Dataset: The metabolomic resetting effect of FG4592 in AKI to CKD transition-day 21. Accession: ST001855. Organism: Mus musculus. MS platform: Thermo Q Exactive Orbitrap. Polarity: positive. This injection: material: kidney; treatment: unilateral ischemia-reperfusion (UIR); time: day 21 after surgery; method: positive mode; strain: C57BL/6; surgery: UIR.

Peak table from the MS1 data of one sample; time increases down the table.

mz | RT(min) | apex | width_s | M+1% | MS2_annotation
132.1 | 3.67 | 6.7e7 | 6 | 8 |
149.0 | 3.67 | 2.3e7 | 9 | 1 |
86.1 | 3.67 | 1.2e7 | 9 | 6 |
132.1 | 3.72 | 7.7e7 | 7 | 7 |
130.1 | 3.72 | 4.8e6 | 6 | - |
137.0 | 3.72 | 4.6e6 | 13 | 2 |
130.1 | 3.80 | 4.8e6 | 5 | - |
149.0 | 3.82 | 2.2e7 | 6 | 8 |
132.1 | 3.85 | 4.7e7 | 7 | - |
100.1 | 3.87 | 3.4e7 | 9 | 1 |
279.2 | 3.87 | 2.6e7 | 16 | - |
149.0 | 3.87 | 2.4e7 | 9 | 1 |
86.1 | 3.87 | 6.6e6 | 6 | - |
130.0 | 3.87 | 5.3e6 | 9 | 7 |
132.1 | 3.90 | 5.5e7 | 7 | 12 |
132.1 | 3.95 | 1.5e8 | 9 | 4 |
279.2 | 4.00 | 2.7e7 | 13 | 18 |
86.1 | 4.00 | 2.0e7 | 7 | 7 |
137.0 | 4.00 | 4.9e6 | 21 | 9 |
132.1 | 4.05 | 1.8e8 | 7 | 7 |
132.1 | 4.07 | 1.5e8 | 6 | 8 |
149.0 | 4.07 | 2.4e7 | 18 | 1 |
149.0 | 4.12 | 2.3e7 | 9 | 1 |
100.1 | 4.17 | 3.7e7 | 13 | - |
279.2 | 4.17 | 2.6e7 | 9 | - |
118.1 | 4.17 | 6.1e6 | 12 | - |
149.0 | 4.19 | 2.4e7 | 6 | 9 |
137.0 | 4.19 | 5.7e6 | 16 | 8 |
130.0 | 4.19 | 5.6e6 | 16 | - |
130.1 | 4.24 | 4.9e6 | 6 | - |
137.0 | 4.32 | 5.2e6 | 42 | 10 |
149.0 | 4.34 | 2.3e7 | 6 | 0 |
118.1 | 4.34 | 6.0e6 | 25 | - |
130.0 | 4.49 | 5.4e6 | 12 | 3 |
100.1 | 4.52 | 3.2e7 | 6 | - |
149.0 | 4.57 | 2.4e7 | 48 | - |
279.2 | 4.59 | 2.6e7 | 36 | 19 |
130.0 | 4.59 | 5.6e6 | 8 | 7 |
324.2 | 4.59 | 5.4e6 | 84 | 21 | C18H30NO4+
100.1 | 4.62 | 3.5e7 | 12 | 1 |
268.1 | 4.74 | 6.8e6 | 6 | 13 |
130.0 | 4.79 | 5.5e6 | 17 | - |
132.1 | 4.87 | 4.8e6 | 8 | - |
100.1 | 4.89 | 3.5e7 | 18 | 1 |
232.1 | 4.89 | 6.4e6 | 17 | 11 |
130.0 | 4.89 | 5.4e6 | 12 | - |
132.1 | 4.92 | 5.7e6 | 22 | - |
137.0 | 4.99 | 7.2e6 | 5 | 7 |
279.2 | 5.02 | 2.4e7 | 6 | - |
118.1 | 5.04 | 5.4e6 | 21 | - |
137.0 | 5.07 | 2.9e7 | 6 | 2 |
269.1 | 5.07 | 6.7e6 | 6 | 2 |
130.0 | 5.12 | 5.2e6 | 10 | 2 |
137.0 | 5.14 | 7.0e6 | 9 | - |
100.1 | 5.17 | 3.3e7 | 12 | 6 |
279.2 | 5.22 | 2.4e7 | 20 | - |
149.0 | 5.22 | 2.2e7 | 9 | - |
130.0 | 5.22 | 5.7e6 | 24 | - |
118.1 | 5.29 | 5.3e6 | 12 | - |
137.0 | 5.34 | 6.7e6 | 8 | - |
308.1 | 5.34 | 4.9e6 | 12 | - |
100.1 | 5.40 | 3.0e7 | 6 | 0 |
137.0 | 5.40 | 4.4e6 | 32 | - |
232.1 | 5.42 | 7.3e6 | 6 | 12 |
132.1 | 5.42 | 5.2e6 | 14 | - |
308.1 | 5.42 | 5.2e6 | 6 | 12 |
100.1 | 5.45 | 2.9e7 | 6 | 0 |
118.1 | 5.50 | 5.0e6 | 8 | 7 |
285.1 | 5.57 | 4.4e6 | 6 | - |
279.2 | 5.60 | 2.2e7 | 8 | - |
149.0 | 5.60 | 2.1e7 | 9 | - |
130.1 | 5.60 | 5.3e6 | 6 | - |
367.1 | 5.65 | 5.0e6 | 8 | 21 |
100.1 | 5.68 | 3.3e7 | 24 | 6 |
279.2 | 5.68 | 2.3e7 | 18 | 17 |
132.1 | 5.70 | 6.1e6 | 21 | 7 |
279.2 | 5.75 | 2.3e7 | 12 | 17 |
166.1 | 5.80 | 7.4e8 | 6 | 10 |
131.0 | 5.80 | 7.3e6 | 6 | 8 |
118.1 | 5.80 | 6.0e6 | 55 | 6 |
103.1 | 5.80 | 5.5e6 | 7 | 8 |
118.1 | 5.80 | 5.0e6 | 7 | 7 |
120.1 | 5.82 | 3.9e8 | 4 | 9 | C8H10N+
328.1 | 5.82 | 2.1e7 | 9 | 16 |
149.1 | 5.82 | 7.6e6 | 6 | 11 |
310.1 | 5.82 | 5.7e6 | 9 | 22 |
118.1 | 5.82 | 4.9e6 | 4 | 7 |
120.1 | 5.85 | 2.0e8 | 4 | 1 |
100.1 | 5.85 | 2.9e7 | 9 | - |
100.1 | 5.87 | 2.9e7 | 7 | - |
149.0 | 5.87 | 2.0e7 | 5 | - |
130.0 | 5.90 | 4.7e6 | 5 | 2 |
130.1 | 5.93 | 4.4e6 | 6 | 2 |
100.1 | 5.95 | 3.0e7 | 5 | - |
132.1 | 5.95 | 5.0e6 | 18 | 6 | C6H14NO2+
100.1 | 5.97 | 3.3e7 | 15 | - |
279.2 | 5.97 | 2.1e7 | 8 | 5 |
149.0 | 5.97 | 2.0e7 | 9 | - |
279.2 | 6.05 | 2.3e7 | 11 | 17 |
149.0 | 6.05 | 2.1e7 | 7 | - |
220.1 | 6.05 | 1.2e7 | 6 | - | pantothenic acid, C9H17NO5 [M+H]+
342.1 | 6.05 | 9.0e6 | 6 | 16 | C15H20NO8+
130.1 | 6.05 | 4.5e6 | 6 | - |
221.1 | 6.10 | 5.6e6 | 4 | 8 |
242.1 | 6.10 | 5.3e6 | 6 | - |
149.0 | 6.15 | 2.0e7 | 9 | - |
220.1 | 6.15 | 5.6e6 | 5 | - |
279.2 | 6.28 | 2.2e7 | 17 | - |
149.0 | 6.28 | 2.1e7 | 16 | - |
130.0 | 6.36 | 5.2e6 | 21 | - |
243.7 | 6.38 | 6.5e6 | 5 | - |
485.4 | 6.38 | 4.8e6 | 5 | 28 |
149.0 | 6.41 | 1.8e7 | 6 | - |
130.1 | 6.41 | 4.9e6 | 6 | - |
132.1 | 6.41 | 4.8e6 | 15 | 7 | C6H14NO2+
279.2 | 6.49 | 2.0e7 | 9 | - |
100.1 | 6.56 | 2.9e7 | 6 | - |
279.2 | 6.62 | 2.1e7 | 6 | - |
100.1 | 6.64 | 3.3e7 | 15 | 6 |
149.0 | 6.64 | 2.0e7 | 5 | 0 |
205.1 | 6.72 | 2.4e8 | 4 | 12 | C11H13N2O2+
146.1 | 6.72 | 1.2e7 | 6 | 2 |
256.8 | 6.72 | 8.9e6 | 4 | - |
159.1 | 6.72 | 8.3e6 | 4 | 10 | C10H11N2+
144.1 | 6.72 | 5.6e6 | 4 | - |
200.0 | 6.72 | 4.6e6 | 7 | 11 |
384.8 | 6.72 | 4.6e6 | 4 | - |
188.1 | 6.74 | 1.5e8 | 4 | - |
279.2 | 6.74 | 2.3e7 | 12 | 18 |
156.0 | 6.74 | 2.2e7 | 4 | 1 |
149.0 | 6.74 | 2.1e7 | 10 | 1 |
201.0 | 6.76 | 4.9e7 | 7 | 3 |
156.0 | 6.76 | 4.5e7 | 6 | 0 |
203.0 | 6.76 | 1.5e7 | 4 | 3 |
118.1 | 6.76 | 6.0e6 | 4 | 10 |
132.1 | 6.76 | 4.8e6 | 15 | - | C6H14NO2+
200.0 | 6.79 | 2.4e8 | 4 | 10 |
154.0 | 6.79 | 6.9e7 | 6 | 0 | C8H9ClN+
156.0 | 6.79 | 2.3e7 | 7 | 1 |
155.0 | 6.79 | 6.1e6 | 9 | 4 |
200.0 | 6.81 | 4.4e7 | 5 | - |
149.0 | 6.81 | 1.9e7 | 9 | 1 |
154.0 | 6.81 | 1.3e7 | 5 | 1 | C8H9ClN+
261.1 | 6.84 | 1.1e7 | 5 | - |
100.1 | 6.97 | 3.2e7 | 19 | - |
149.0 | 6.97 | 1.8e7 | 6 | 0 |
149.0 | 7.02 | 1.9e7 | 16 | - |
100.1 | 7.15 | 3.2e7 | 9 | - |
295.1 | 7.15 | 6.1e6 | 5 | - |
279.2 | 7.17 | 2.0e7 | 32 | - |
132.1 | 7.17 | 4.4e6 | 17 | - | C6H14NO2+
149.0 | 7.20 | 2.0e7 | 11 | - |
149.0 | 7.30 | 1.9e7 | 6 | 3 |
246.2 | 7.30 | 4.6e6 | 6 | 12 |
100.1 | 7.33 | 3.3e7 | 6 | 5 |
130.0 | 7.33 | 5.4e6 | 55 | 13 |
132.1 | 7.33 | 4.5e6 | 9 | - |
316.2 | 7.35 | 2.5e7 | 5 | 18 | C16H30NO5+
100.1 | 7.38 | 3.5e7 | 12 | 5 |
130.2 | 7.38 | 7.8e6 | 6 | 9 |
279.2 | 7.46 | 2.2e7 | 14 | 17 |
147.9 | 7.46 | 6.9e6 | 6 | 2 |
100.1 | 7.48 | 3.5e7 | 6 | 6 |
145.9 | 7.48 | 2.1e7 | 9 | 0 |
149.9 | 7.48 | 6.6e6 | 6 | 7 |
149.0 | 7.50 | 2.0e7 | 8 | 1 |
279.2 | 7.50 | 1.9e7 | 11 | 19 |
300.2 | 7.50 | 7.1e6 | 8 | 15 |
149.0 | 7.58 | 2.0e7 | 6 | 1 |
149.0 | 7.63 | 1.9e7 | 12 | - |
130.1 | 7.63 | 5.2e6 | 6 | 5 |
100.1 | 7.71 | 3.3e7 | 24 | - |
279.2 | 7.71 | 1.9e7 | 11 | - |
149.0 | 7.71 | 1.8e7 | 6 | 2 |
226.1 | 7.76 | 4.5e6 | 6 | 12 | C12H20NO3+
149.0 | 7.81 | 1.9e7 | 14 | 1 |
180.1 | 7.81 | 5.0e6 | 6 | 11 |
180.1 | 7.84 | 2.0e7 | 9 | 10 |
105.0 | 7.84 | 7.0e6 | 9 | 8 |
118.1 | 7.84 | 6.5e6 | 6 | - |
279.2 | 7.86 | 2.0e7 | 9 | - |
149.0 | 7.86 | 1.8e7 | 5 | - |
105.0 | 7.86 | 4.6e6 | 6 | 12 |
100.1 | 7.91 | 3.4e7 | 8 | - |
149.0 | 7.91 | 1.9e7 | 11 | 1 |
279.2 | 7.91 | 1.8e7 | 9 | 19 |
130.1 | 7.91 | 4.8e6 | 6 | 1 |
149.0 | 7.99 | 1.9e7 | 6 | 1 |
149.0 | 8.04 | 1.9e7 | 6 | - |
130.0 | 8.12 | 5.7e6 | 12 | - |
149.0 | 8.14 | 1.8e7 | 12 | - |
118.1 | 8.14 | 4.5e6 | 34 | - |
100.1 | 8.22 | 3.1e7 | 6 | - |
130.1 | 8.27 | 4.8e6 | 6 | - |
279.2 | 8.32 | 1.9e7 | 17 | - |
149.0 | 8.32 | 1.8e7 | 8 | - |
194.1 | 8.37 | 6.1e6 | 6 | 3 | C10H11NO3 [M+H]+
149.0 | 8.40 | 1.7e7 | 5 | - |
149.0 | 8.42 | 1.6e7 | 8 | - |
100.1 | 8.53 | 3.2e7 | 6 | - |
149.0 | 8.53 | 1.8e7 | 16 | - |
130.1 | 8.61 | 5.8e6 | 6 | - |
149.0 | 8.68 | 1.7e7 | 6 | - |
149.0 | 8.73 | 1.8e7 | 18 | - |
198.1 | 8.78 | 1.0e7 | 6 | 15 | C14H16N+
130.1 | 8.78 | 5.3e6 | 6 | - |
242.2 | 8.83 | 6.1e6 | 5 | - | C16H20NO+
130.1 | 8.86 | 5.2e6 | 6 | 2 |
130.1 | 9.01 | 5.2e6 | 6 | - |
100.1 | 9.04 | 3.2e7 | 6 | - |
149.0 | 9.04 | 1.8e7 | 8 | - |
279.2 | 9.06 | 1.9e7 | 33 | - |
149.0 | 9.14 | 1.8e7 | 29 | - |
130.1 | 9.14 | 5.6e6 | 6 | - |
179.1 | 9.19 | 5.3e6 | 6 | 10 |
279.2 | 9.21 | 1.7e7 | 9 | - |
149.0 | 9.21 | 1.7e7 | 6 | - |
100.1 | 9.34 | 3.4e7 | 26 | 1 |
279.2 | 9.37 | 2.0e7 | 11 | 18 |
83.1 | 9.37 | 6.5e6 | 147 | - |
118.1 | 9.37 | 4.3e6 | 143 | - |
100.1 | 9.39 | 3.2e7 | 6 | 6 |
361.1 | 9.39 | 5.5e6 | 5 | - | C18H21N2O6+
279.2 | 9.54 | 1.8e7 | 15 | - |
149.0 | 9.62 | 1.9e7 | 23 | - |
218.2 | 9.64 | 1.4e8 | 4 | 13 | C12H28NO2+
131.0 | 9.64 | 8.1e6 | 9 | - |
279.2 | 9.67 | 1.8e7 | 12 | - |
131.0 | 9.67 | 1.4e7 | 9 | - |
206.1 | 9.67 | 6.1e6 | 6 | 1 | C11H12NO3+
130.1 | 9.67 | 5.5e6 | 6 | 6 |
149.0 | 9.69 | 1.7e7 | 12 | - |
149.0 | 9.72 | 1.7e7 | 5 | - |
279.2 | 9.80 | 1.8e7 | 20 | - |
149.0 | 9.80 | 1.7e7 | 6 | - |
83.1 | 9.80 | 6.8e6 | 15 | - |
262.2 | 9.85 | 3.3e7 | 5 | - |
100.1 | 9.87 | 3.4e7 | 17 | 6 |
149.0 | 9.87 | 1.7e7 | 5 | - |
149.0 | 9.90 | 1.8e7 | 4 | - |
149.0 | 9.95 | 1.6e7 | 6 | - |
149.0 | 10.00 | 1.7e7 | 8 | 3 |
100.1 | 10.02 | 3.3e7 | 14 | 2 |
83.1 | 10.02 | 7.5e6 | 20 | - |
130.1 | 10.05 | 5.7e6 | 6 | 7 |
149.0 | 10.07 | 1.7e7 | 6 | 3 |
100.1 | 10.13 | 3.0e7 | 6 | - |
130.0 | 10.13 | 6.7e6 | 11 | 6 |
149.0 | 10.18 | 1.8e7 | 6 | - |
149.0 | 10.31 | 1.7e7 | 13 | 2 |
100.1 | 10.33 | 3.1e7 | 7 | 2 |
279.2 | 10.33 | 1.8e7 | 29 | - |
100.1 | 10.38 | 3.3e7 | 13 | 5 |
83.1 | 10.38 | 8.4e6 | 36 | - |
149.0 | 10.42 | 1.7e7 | 13 | 3 |
130.1 | 10.45 | 6.3e6 | 8 | - |
100.1 | 10.53 | 3.4e7 | 24 | 6 |
149.0 | 10.53 | 1.8e7 | 5 | - |
171.1 | 10.53 | 4.9e6 | 9 | 9 |
393.2 | 10.63 | 5.3e6 | 5 | - |
354.2 | 10.65 | 6.7e6 | 6 | - |
149.0 | 10.68 | 1.7e7 | 24 | - |
279.2 | 10.81 | 1.9e7 | 12 | 18 |
130.1 | 10.81 | 6.7e6 | 6 | 1 |
100.1 | 10.83 | 3.7e7 | 6 | 6 |
149.0 | 10.83 | 1.8e7 | 6 | 3 |
279.2 | 10.91 | 1.6e7 | 8 | - |
83.1 | 10.93 | 8.0e6 | 6 | - |
130.0 | 10.93 | 7.3e6 | 32 | - |
149.0 | 10.96 | 1.7e7 | 9 | - |
100.1 | 10.98 | 3.4e7 | 8 | 6 |
100.1 | 11.13 | 3.6e7 | 15 | 3 |
149.0 | 11.13 | 1.7e7 | 7 | 3 |
83.1 | 11.18 | 1.0e7 | 26 | - |
247.2 | 11.21 | 2.7e7 | 5 | 7 |
149.0 | 11.21 | 1.7e7 | 6 | 3 |
246.2 | 11.26 | 3.0e7 | 4 | - |
341.2 | 11.26 | 5.7e6 | 6 | 10 |
279.2 | 11.31 | 1.8e7 | 36 | - |
130.0 | 11.31 | 7.7e6 | 24 | - |
290.3 | 11.33 | 6.4e7 | 4 | 20 | C16H36NO3+
334.3 | 11.41 | 1.3e7 | 6 | 17 | C18H40NO4+
83.1 | 11.41 | 9.2e6 | 8 | - |
264.2 | 11.44 | 7.6e6 | 6 | - | C17H30NO+
100.1 | 11.49 | 3.3e7 | 6 | 6 |
83.1 | 11.51 | 9.0e6 | 8 | - |
149.0 | 11.56 | 1.7e7 | 6 | - |
83.1 | 11.59 | 9.3e6 | 7 | - |
130.0 | 11.61 | 7.4e6 | 12 | 1 |
149.0 | 11.66 | 1.8e7 | 12 | 1 |
226.2 | 11.72 | 1.5e7 | 4 | 11 | C13H24NO2+
244.2 | 11.72 | 1.0e7 | 4 | 2 | C13H26NO3+
130.0 | 11.72 | 7.8e6 | 8 | 7 |
266.2 | 11.74 | 8.2e6 | 4 | 13 |
83.1 | 11.79 | 1.1e7 | 8 | - |
130.0 | 11.79 | 7.5e6 | 4 | - |
100.1 | 11.81 | 3.3e7 | 6 | - |
269.2 | 11.87 | 1.6e7 | 6 | 19 |
149.0 | 11.89 | 1.6e7 | 6 | - |
130.1 | 11.89 | 8.1e6 | 6 | - |
83.1 | 11.94 | 1.2e7 | 14 | - |
100.1 | 11.97 | 3.2e7 | 6 | 3 |
279.2 | 11.97 | 1.7e7 | 15 | - |
130.0 | 11.97 | 8.1e6 | 15 | - |
100.1 | 12.02 | 3.5e7 | 14 | 3 |
256.3 | 12.04 | 5.7e6 | 18 | - |
149.0 | 12.07 | 1.7e7 | 24 | - |
100.1 | 12.14 | 3.1e7 | 6 | - |
83.1 | 12.14 | 1.5e7 | 18 | - |
130.0 | 12.17 | 7.9e6 | 11 | 1 |
256.3 | 12.17 | 6.8e6 | 8 | - |
83.1 | 12.22 | 1.1e7 | 10 | 12 |
274.3 | 12.27 | 1.1e9 | 4 | 17 |
296.3 | 12.27 | 4.5e6 | 6 | 18 |
83.1 | 12.29 | 1.4e7 | 10 | 6 |
256.3 | 12.29 | 7.7e6 | 16 | 20 |
288.3 | 12.32 | 3.0e7 | 4 | - |
230.2 | 12.32 | 2.1e7 | 4 | - |
340.3 | 12.32 | 1.9e7 | 4 | 19 |
318.3 | 12.34 | 2.2e8 | 5 | 36 |
384.3 | 12.34 | 1.6e7 | 6 | 23 |
289.3 | 12.34 | 1.0e7 | 4 | 6 |
428.3 | 12.34 | 8.8e6 | 6 | 24 |
406.4 | 12.37 | 2.2e7 | 6 | - |
149.0 | 12.37 | 1.5e7 | 12 | 5 | C8H5O3+
110.0 | 12.37 | 5.0e6 | 271 | - |
289.3 | 12.39 | 2.4e7 | 6 | 2 |
100.1 | 12.42 | 3.1e7 | 5 | - |
149.0 | 12.42 | 1.5e7 | 6 | 5 | C8H5O3+
83.1 | 12.42 | 1.4e7 | 12 | 6 |
244.3 | 12.42 | 1.3e7 | 5 | - | C15H34NO+
111.0 | 12.42 | 1.0e7 | 6 | - |
295.2 | 12.44 | 6.7e6 | 6 | 18 | C18H31O3+
272.3 | 12.44 | 6.1e6 | 6 | - |
288.3 | 12.47 | 7.3e7 | 5 | - |
324.2 | 12.49 | 6.6e7 | 4 | - |
279.2 | 12.49 | 1.5e7 | 6 | 20 |
290.3 | 12.49 | 8.3e6 | 9 | 8 |
697.3 | 12.49 | 5.7e6 | 6 | - |
467.3 | 12.49 | 5.4e6 | 5 | - | C30H43O4+
288.3 | 12.52 | 4.2e8 | 4 | - |
245.3 | 12.52 | 8.6e6 | 6 | 7 |
331.2 | 12.54 | 7.3e6 | 6 | 17 |
353.2 | 12.54 | 5.6e6 | 7 | - |
100.1 | 12.56 | 3.2e7 | 15 | 6 |
163.1 | 12.56 | 1.5e7 | 4 | 12 | C11H15O+
228.2 | 12.59 | 1.7e7 | 5 | 18 | C13H26NO2+
83.1 | 12.59 | 1.6e7 | 17 | 6 |
130.0 | 12.59 | 9.0e6 | 32 | - |
288.3 | 12.62 | 4.6e8 | 6 | - |
244.3 | 12.62 | 2.6e7 | 5 | - |
384.3 | 12.62 | 1.1e7 | 4 | 25 | C25H38NO2+
228.2 | 12.64 | 2.5e7 | 4 | 13 |
332.3 | 12.64 | 1.6e7 | 6 | 19 |
111.0 | 12.64 | 1.2e7 | 6 | - |
245.3 | 12.64 | 8.0e6 | 5 | - |
250.2 | 12.64 | 4.6e6 | 11 | 11 |
100.1 | 12.66 | 3.0e7 | 8 | - |
149.0 | 12.66 | 1.5e7 | 6 | - |
304.3 | 12.66 | 7.3e6 | 6 | 17 |
228.2 | 12.69 | 7.3e6 | 6 | - |
316.3 | 12.69 | 4.5e6 | 12 | 20 |
100.1 | 12.72 | 3.1e7 | 6 | - |
298.3 | 12.72 | 1.4e7 | 8 | 2 |
149.0 | 12.72 | 1.3e7 | 9 | - |
286.3 | 12.74 | 2.1e7 | 6 | 18 |
496.3 | 12.74 | 2.0e7 | 5 | - | LPC 16:0, C24H50NO7P [M+H]+
268.3 | 12.74 | 5.0e6 | 8 | 14 |
100.1 | 12.79 | 3.0e7 | 4 | - |
325.2 | 12.79 | 1.8e7 | 8 | 11 |
83.1 | 12.82 | 1.6e7 | 13 | - |
518.3 | 12.82 | 7.8e6 | 9 | 28 | LPC 16:0, C24H50NO7P [M+Na]+
130.1 | 12.87 | 7.9e6 | 6 | - |
303.3 | 12.89 | 5.2e7 | 6 | 9 |
100.1 | 12.89 | 3.0e7 | 12 | - |
497.3 | 12.89 | 2.2e7 | 16 | 17 |
158.2 | 12.89 | 9.3e6 | 4 | - | C9H20NO+
302.3 | 12.92 | 1.5e8 | 4 | 2 |
316.3 | 12.92 | 3.7e7 | 4 | 21 | C19H42NO2+
347.3 | 12.92 | 2.7e7 | 4 | 10 |
112.0 | 12.92 | 5.1e6 | 6 | - |
110.0 | 12.92 | 4.9e6 | 6 | 9 |
716.5 | 12.94 | 9.4e6 | 28 | - | PE 34:2, C39H74NO8P [M+H]+
391.4 | 12.94 | 6.2e6 | 6 | 11 |
412.3 | 12.94 | 5.2e6 | 6 | 24 |
279.2 | 12.99 | 1.5e7 | 11 | - |
100.1 | 13.01 | 2.9e7 | 5 | - |
272.3 | 13.01 | 7.9e6 | 12 | 20 |
112.0 | 13.01 | 6.4e6 | 13 | - |
110.0 | 13.01 | 4.6e6 | 13 | - |
100.1 | 13.04 | 2.6e7 | 8 | - |
111.0 | 13.04 | 1.5e7 | 6 | - |
316.3 | 13.06 | 2.9e8 | 5 | 21 |
100.1 | 13.06 | 2.6e7 | 6 | 7 |
300.3 | 13.06 | 1.8e7 | 8 | 31 |
272.3 | 13.09 | 2.9e7 | 6 | 17 |
300.3 | 13.09 | 2.8e7 | 8 | 20 |
282.3 | 13.09 | 1.3e7 | 4 | 19 |
100.1 | 13.11 | 2.9e7 | 15 | 6 |
111.0 | 13.11 | 1.5e7 | 12 | - |
